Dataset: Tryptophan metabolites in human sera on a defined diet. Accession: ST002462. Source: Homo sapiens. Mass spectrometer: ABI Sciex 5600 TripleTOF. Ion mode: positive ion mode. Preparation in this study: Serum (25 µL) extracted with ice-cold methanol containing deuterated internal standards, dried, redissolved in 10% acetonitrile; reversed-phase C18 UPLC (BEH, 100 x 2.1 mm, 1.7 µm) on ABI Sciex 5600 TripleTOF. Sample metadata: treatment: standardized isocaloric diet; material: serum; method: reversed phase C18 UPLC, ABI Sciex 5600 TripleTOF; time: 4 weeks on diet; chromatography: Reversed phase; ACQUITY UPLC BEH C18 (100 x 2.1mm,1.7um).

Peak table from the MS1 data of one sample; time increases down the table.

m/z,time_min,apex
491.428,15.14,3.0e2
459.307,15.14,2.9e2
351.346,15.14,2.6e2
433.346,15.14,2.5e2
369.361,15.14,2.4e2
443.386,15.14,2.2e2
240.125,15.14,2.0e2
427.301,15.14,1.7e2
323.185,15.14,1.4e2
498.394,15.14,1.2e2
326.416,15.14,1.1e2
403.143,15.14,1.1e2
317.246,15.18,6.5e2
460.360,15.18,5.4e2
158.133,15.18,4.6e2
419.327,15.18,3.4e2
243.238,15.18,2.9e2
377.312,15.18,2.7e2
361.316,15.18,2.3e2
479.396,15.18,1.9e2
449.870,15.18,1.8e2
242.312,15.18,1.3e2
177.182,15.18,1.2e2
465.412,15.18,1.1e2
159.154,15.18,1.0e2
95.093,15.22,5.1e2
411.372,15.22,3.5e2
463.361,15.22,3.0e2
457.880,15.22,2.5e2
393.254,15.22,1.9e2
355.149,15.22,1.7e2
420.287,15.26,6.4e2
91.061,15.26,6.2e2
93.077,15.26,5.5e2
296.293,15.26,5.4e2
219.235,15.26,5.2e2
209.137,15.26,2.8e2
351.221,15.26,1.1e2
276.263,15.30,4.2e2
251.229,15.30,3.8e2
301.110,15.30,1.7e2
242.144,15.30,1.6e2
358.355,15.30,1.1e2
275.305,15.33,1.0e3
321.278,15.33,7.8e2
347.310,15.33,7.8e2
311.251,15.33,7.4e2
229.169,15.33,5.7e2
313.185,15.33,3.5e2
184.093,15.33,2.9e2
343.272,15.33,2.5e2
249.212,15.33,2.0e2
226.242,15.33,1.8e2
439.395,15.33,1.4e2
419.368,15.37,8.4e2
117.080,15.37,4.9e2
461.383,15.37,4.9e2
365.314,15.37,4.2e2
385.356,15.37,4.0e2
433.429,15.37,2.7e2
421.377,15.37,2.7e2
394.310,15.37,2.7e2
435.402,15.37,2.2e2
369.395,15.37,2.0e2
383.331,15.41,7.8e2
425.267,15.41,6.3e2
341.346,15.41,5.3e2
319.300,15.41,1.5e2
290.684,15.45,1.2e3
242.275,15.45,1.1e3
291.683,15.45,6.6e2
347.301,15.45,1.9e2
422.843,15.49,6.0e2
104.115,15.49,3.7e2
405.422,15.49,1.8e2
315.327,15.49,1.6e2
223.194,15.53,7.8e2
469.388,15.53,4.4e2
433.382,15.53,4.0e2
438.346,15.53,3.5e2
380.294,15.53,3.4e2
269.278,15.53,2.8e2
299.293,15.53,2.8e2
235.195,15.53,2.1e2
179.126,15.53,2.1e2
481.307,15.53,1.8e2
234.118,15.53,1.6e2
209.104,15.53,1.6e2
335.166,15.56,1.1e3
427.358,15.56,8.8e2
321.277,15.56,8.1e2
341.308,15.56,7.8e2
435.324,15.56,6.3e2
55.045,15.56,3.7e2
363.354,15.56,3.4e2
379.328,15.56,3.1e2
416.326,15.56,3.1e2
220.137,15.56,2.5e2
327.240,15.56,2.5e2
220.205,15.56,1.9e2
361.314,15.56,1.9e2
371.271,15.56,1.6e2
293.282,15.56,1.6e2
188.074,15.60,2.4e2
164.161,15.60,2.1e2
209.213,15.64,1.1e3
327.266,15.64,8.2e2
114.101,15.64,7.5e2
195.122,15.64,7.3e2
395.263,15.64,5.9e2
255.226,15.64,4.0e2
81.076,15.64,3.9e2
354.228,15.64,3.7e2
407.389,15.64,3.6e2
283.207,15.64,3.1e2
357.189,15.64,2.5e2
223.266,15.64,2.3e2
343.217,15.64,1.8e2
439.329,15.64,1.7e2
367.221,15.64,1.1e2
218.136,15.64,1.1e2
177.182,15.68,1.2e3
181.177,15.68,1.1e3
191.199,15.68,1.0e3
163.165,15.68,1.0e3
124.098,15.68,9.5e2
228.222,15.68,9.2e2
217.129,15.68,9.1e2
167.160,15.68,9.0e2
135.129,15.68,8.8e2
241.244,15.68,8.3e2
153.143,15.68,8.1e2
489.418,15.68,7.5e2
115.086,15.68,7.5e2
149.147,15.68,7.2e2
139.125,15.68,6.9e2
186.077,15.68,6.4e2
129.103,15.68,6.4e2
186.173,15.68,6.4e2
108.091,15.68,6.3e2
331.305,15.68,6.0e2
167.087,15.68,5.8e2
223.230,15.68,5.3e2
98.969,15.68,5.2e2
125.107,15.68,4.6e2
403.405,15.68,4.4e2
192.203,15.68,4.4e2
150.142,15.68,4.4e2
336.217,15.68,4.3e2
463.395,15.68,4.1e2
127.160,15.68,4.1e2
141.177,15.68,4.1e2
111.090,15.68,3.9e2
140.082,15.68,3.9e2
197.174,15.68,3.7e2
123.128,15.68,3.6e2
97.109,15.68,3.6e2
127.123,15.68,3.6e2
185.209,15.68,3.5e2
121.112,15.68,3.5e2
95.093,15.68,3.5e2
169.212,15.68,3.4e2
385.275,15.68,3.2e2
111.126,15.68,3.0e2
241.279,15.68,3.0e2
85.108,15.68,2.8e2
99.125,15.68,2.7e2
275.194,15.68,2.7e2
107.095,15.68,2.7e2
215.147,15.68,2.4e2
97.073,15.68,2.4e2
91.061,15.68,2.2e2
100.965,15.68,2.2e2
118.096,15.68,2.0e2
251.154,15.68,2.0e2
269.169,15.68,1.3e2
83.092,15.68,1.2e2
382.252,15.72,9.9e2
423.323,15.72,9.6e2
381.259,15.72,8.3e2
67.033,15.72,7.4e2
321.249,15.72,7.4e2
389.315,15.72,6.5e2
293.173,15.72,6.2e2
199.226,15.72,5.8e2
53.016,15.72,5.6e2
367.376,15.72,5.2e2
113.142,15.72,5.2e2
291.302,15.72,4.5e2
473.204,15.72,4.2e2
373.319,15.72,4.1e2
279.264,15.72,3.9e2
346.303,15.72,3.8e2
155.195,15.72,3.4e2
264.448,15.72,2.4e2
337.274,15.72,2.4e2
205.216,15.72,2.3e2
295.261,15.72,2.2e2
375.334,15.72,2.1e2
355.327,15.72,2.1e2
